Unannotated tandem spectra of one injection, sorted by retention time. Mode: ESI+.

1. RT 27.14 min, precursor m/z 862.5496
(844.666,100%)
(803.624,22%)
(184.032,9%)
(660.557,8%)
(646.493,7%)
(677.643,7%)
(721.589,7%)
(826.648,6%)
(624.507,5%)
(580.508,4%)
(630.521,4%)
(644.578,4%)
(634.490,4%)
(830.601,3%)
(648.496,3%)
(702.547,3%)
(804.660,3%)
(496.362,3%)
(718.625,3%)
(819.612,3%)
(762.609,3%)
(594.526,2%)

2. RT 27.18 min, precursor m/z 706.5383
(184.018,100%)
(688.507,30%)
(689.606,10%)
(648.525,9%)
(184.844,4%)
(663.535,3%)
(697.568,3%)
(671.649,3%)
(565.465,3%)
(647.556,3%)
(583.613,2%)
(424.345,2%)

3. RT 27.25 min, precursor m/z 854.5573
(836.689,100%)
(795.640,18%)
(184.061,16%)
(818.671,15%)
(669.646,4%)
(713.660,4%)
(837.692,4%)
(820.717,4%)
(822.560,3%)
(794.834,3%)
(700.605,2%)
(698.587,2%)
(716.672,2%)
(811.615,2%)

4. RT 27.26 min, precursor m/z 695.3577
(102.128,100%)
(184.073,11%)
(506.356,3%)
(597.485,3%)
(575.502,2%)

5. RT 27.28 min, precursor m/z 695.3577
(677.608,100%)
(597.548,92%)
(594.589,42%)
(676.695,38%)
(637.620,30%)
(571.546,28%)
(678.692,19%)
(659.607,18%)
(635.491,18%)
(636.492,15%)
(413.216,14%)
(663.644,13%)
(184.079,12%)
(685.847,10%)
(660.608,10%)
(634.740,9%)
(506.448,9%)
(575.599,9%)
(411.230,9%)
(412.424,8%)
(593.533,8%)
(507.590,7%)

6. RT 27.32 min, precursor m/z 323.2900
(305.340,100%)
(277.314,45%)
(239.184,30%)
(249.265,16%)
(225.196,15%)
(211.246,15%)
(253.237,14%)
(197.212,13%)
(183.133,12%)
(169.153,11%)
(137.148,10%)
(179.186,9%)
(165.185,8%)
(193.217,8%)
(221.230,7%)
(123.063,6%)
(155.159,4%)
(109.083,4%)
(306.202,4%)
(141.143,4%)
(265.248,4%)
(235.253,3%)

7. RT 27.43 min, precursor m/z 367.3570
(349.372,100%)
(331.383,24%)
(123.133,14%)
(165.186,13%)
(109.112,12%)
(151.128,12%)
(307.273,12%)
(207.174,10%)
(233.280,9%)
(191.192,8%)
(350.364,8%)
(193.214,7%)
(125.099,7%)
(137.101,7%)
(309.365,7%)
(225.254,7%)
(95.107,6%)
(323.300,5%)
(179.211,5%)
(265.287,5%)
(211.177,4%)
(311.317,4%)

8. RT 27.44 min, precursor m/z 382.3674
(354.410,100%)
(364.382,33%)
(365.327,21%)
(322.259,8%)
(355.396,6%)
(350.366,6%)
(341.265,4%)
(340.406,4%)
(336.323,3%)
(323.263,3%)
(324.247,3%)
(337.334,2%)

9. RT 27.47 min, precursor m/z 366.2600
(348.412,100%)
(306.307,17%)
(308.338,12%)
(309.333,6%)
(310.357,3%)
(137.125,3%)
(126.050,3%)
(311.373,3%)
(125.117,3%)
(165.188,2%)
(252.319,2%)

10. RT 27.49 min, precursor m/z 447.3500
(429.437,100%)
(289.133,79%)
(141.126,60%)
(307.212,24%)
(430.320,20%)
(431.232,20%)
(99.106,14%)
(389.468,13%)
(387.365,8%)
(149.186,7%)
(123.147,7%)
(415.345,6%)
(391.408,6%)
(405.305,5%)
(321.333,4%)
(402.360,4%)
(403.483,4%)
(165.112,4%)
(343.199,3%)
(438.914,3%)
(388.756,3%)
(325.209,3%)

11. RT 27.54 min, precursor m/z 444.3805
(311.346,100%)
(426.411,15%)
(427.409,10%)
(325.331,9%)
(388.373,5%)
(386.451,3%)
(381.311,3%)
(399.456,3%)
(385.271,2%)

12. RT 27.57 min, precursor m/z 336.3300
(319.383,100%)
(318.350,36%)
(301.353,20%)
(194.195,6%)
(166.161,5%)
(180.229,5%)
(276.284,4%)
(178.209,4%)
(308.302,3%)
(234.271,3%)
(280.344,3%)
(320.338,3%)
(235.233,3%)
(223.238,3%)
(149.140,2%)
(237.187,2%)
(224.249,2%)
(147.135,2%)
(266.332,2%)

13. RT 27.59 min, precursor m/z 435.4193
(417.473,100%)
(151.179,13%)
(323.102,8%)
(399.445,7%)
(123.128,6%)
(418.505,6%)
(379.404,5%)
(377.465,5%)
(193.198,5%)
(321.059,4%)
(309.273,3%)
(281.324,3%)
(351.338,3%)
(375.399,2%)
(149.154,2%)
(295.235,2%)
(365.446,2%)
(325.047,2%)

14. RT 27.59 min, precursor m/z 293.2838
(293.280,100%)
(123.117,20%)
(109.101,20%)
(125.096,14%)
(167.143,13%)
(97.101,11%)
(95.086,11%)
(275.273,11%)
(97.065,11%)
(149.132,10%)
(191.179,10%)
(111.117,9%)
(121.101,9%)
(137.132,8%)
(107.086,8%)
(139.112,6%)
(135.117,5%)
(177.163,5%)
(165.164,5%)
(111.080,4%)
(151.148,4%)
(181.159,4%)

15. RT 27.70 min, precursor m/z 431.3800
(312.297,100%)
(98.984,57%)
(311.294,28%)
(208.952,21%)
(210.950,15%)
(413.076,14%)
(361.026,9%)
(343.014,6%)
(320.920,4%)
(123.080,4%)
(123.117,3%)
(410.665,2%)
(413.309,2%)
(385.920,2%)
(206.014,2%)

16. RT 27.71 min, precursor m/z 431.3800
(244.181,100%)
(312.384,87%)
(413.374,48%)
(228.280,45%)
(321.035,31%)
(311.380,24%)
(319.035,23%)
(343.094,16%)
(403.424,15%)
(173.170,14%)
(163.146,12%)
(209.120,11%)
(414.261,8%)
(211.109,7%)
(371.375,6%)
(226.208,6%)
(149.142,6%)
(181.225,6%)
(193.148,5%)
(321.862,5%)
(395.400,5%)
(422.877,5%)

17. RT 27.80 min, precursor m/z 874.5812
(856.708,100%)
(689.735,22%)
(838.691,16%)
(815.621,11%)
(184.029,9%)
(786.645,9%)
(506.477,9%)
(820.718,7%)
(756.617,7%)
(857.637,7%)
(840.805,7%)
(733.713,4%)
(524.478,4%)
(842.676,3%)
(718.573,3%)
(774.673,2%)
(702.583,2%)

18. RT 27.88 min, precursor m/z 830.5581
(812.660,100%)
(794.642,16%)
(184.018,15%)
(690.531,10%)
(674.569,10%)
(742.599,9%)
(796.663,7%)
(645.613,7%)
(689.583,7%)
(813.511,6%)
(771.606,4%)
(496.404,4%)
(672.539,3%)
(671.539,2%)
(740.765,2%)
(795.603,2%)

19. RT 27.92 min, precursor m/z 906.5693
(888.685,100%)
(746.611,72%)
(716.572,57%)
(754.584,38%)
(717.598,36%)
(760.618,34%)
(674.540,14%)
(688.644,13%)
(728.584,11%)
(622.537,10%)
(847.617,9%)
(690.582,9%)
(742.650,8%)
(184.053,7%)
(870.657,7%)
(734.647,6%)
(762.689,5%)
(506.535,5%)
(724.725,5%)
(662.539,5%)
(721.724,5%)
(819.775,4%)

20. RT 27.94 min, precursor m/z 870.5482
(852.706,100%)
(184.090,15%)
(811.683,14%)
(834.663,12%)
(685.776,11%)
(710.578,10%)
(724.636,9%)
(836.802,8%)
(698.614,7%)
(752.593,6%)
(838.734,5%)
(697.617,5%)
(729.712,5%)
(726.616,5%)
(820.769,4%)
(810.722,3%)
(853.672,3%)
(794.624,3%)
(735.699,3%)
(674.621,3%)
(684.790,3%)
(704.532,3%)

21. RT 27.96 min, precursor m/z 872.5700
(854.676,100%)
(687.698,17%)
(836.712,17%)
(184.059,13%)
(838.764,11%)
(855.707,8%)
(731.701,8%)
(822.765,6%)
(754.610,5%)
(840.686,5%)
(813.675,5%)
(712.622,4%)
(784.606,4%)
(812.716,4%)
(700.557,4%)
(716.641,4%)
(686.602,3%)
(672.572,3%)
(766.561,3%)
(620.585,3%)
(820.787,3%)
(837.711,3%)

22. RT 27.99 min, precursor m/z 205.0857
(135.116,100%)
(177.090,90%)
(161.132,80%)

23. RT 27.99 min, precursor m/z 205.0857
(149.007,100%)
(187.159,18%)
(164.039,16%)
(135.134,6%)
(188.109,4%)
(177.109,4%)
(123.121,3%)
(147.106,2%)

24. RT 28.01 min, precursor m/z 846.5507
(828.689,100%)
(718.552,47%)
(184.052,26%)
(660.571,15%)
(661.691,13%)
(810.720,12%)
(812.687,9%)
(728.627,8%)
(478.394,8%)
(674.580,8%)
(814.728,7%)
(796.705,7%)
(705.602,6%)
(829.744,5%)
(690.458,4%)
(787.570,4%)
(794.756,4%)
(786.652,3%)
(686.590,3%)
(758.644,3%)
(720.606,3%)
(608.533,3%)

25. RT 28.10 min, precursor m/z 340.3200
(322.352,100%)
(312.370,35%)
(323.325,13%)
(309.375,7%)
(298.347,5%)
(281.281,4%)
(304.374,3%)
(280.184,3%)
(266.281,2%)

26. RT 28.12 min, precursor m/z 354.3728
(336.398,100%)
(337.320,13%)
(326.378,10%)
(295.365,4%)
(318.397,3%)
(312.314,3%)
(123.123,3%)
(111.110,3%)
(267.189,2%)

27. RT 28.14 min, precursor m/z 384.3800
(356.379,100%)
(366.338,30%)
(355.376,10%)
(354.373,6%)
(248.245,5%)
(109.101,4%)
(123.117,3%)
(95.086,3%)
(217.159,3%)
(97.101,3%)

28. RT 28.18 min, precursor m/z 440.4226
(382.449,100%)
(422.460,86%)
(423.435,30%)
(342.408,18%)
(380.432,16%)
(358.432,13%)
(404.364,9%)
(384.330,7%)
(408.467,5%)
(140.134,5%)
(398.330,4%)
(184.151,3%)
(377.430,3%)
(381.308,3%)
(340.338,3%)
(352.123,3%)
(338.389,2%)
(399.338,2%)
(396.428,2%)
(175.129,2%)

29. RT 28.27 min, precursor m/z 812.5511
(794.675,100%)
(753.585,49%)
(627.670,35%)
(671.635,34%)
(184.091,21%)
(776.697,8%)
(653.696,7%)
(629.609,5%)
(795.520,4%)
(769.518,4%)
(754.621,4%)
(712.713,4%)
(780.698,3%)
(672.689,3%)
(208.072,3%)
(714.699,3%)
(635.700,3%)
(725.742,3%)
(572.471,2%)
(449.342,2%)
(605.774,2%)

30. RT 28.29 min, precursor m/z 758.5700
(184.033,100%)
(503.211,28%)
(740.557,23%)
(281.030,21%)
(573.575,18%)
(699.561,15%)
(429.152,14%)
(741.560,7%)
(700.648,5%)
(518.341,4%)
(341.029,4%)
(354.958,3%)
(617.675,3%)
(504.282,3%)
(415.141,3%)
(697.825,3%)
(575.622,3%)
(184.952,2%)
(726.682,2%)
(715.575,2%)
(502.131,2%)

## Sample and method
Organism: Mus musculus; MERS coronavirus
Instrument: LTQ Orbitrap Velos
Strain: C57BL/6J-hDPP4
Treatment: icMERS-CoV MA1 infection, 5x10^6 pfu
Method: lipidomics LC-MS/MS positive mode, LTQ Orbitrap Velos, HSS T3
Dose: 5x10^6 pfu
Material: lung
Time: day 4
Dataset: Mouse lung lipidome response to an icMERS coronavirus MM001
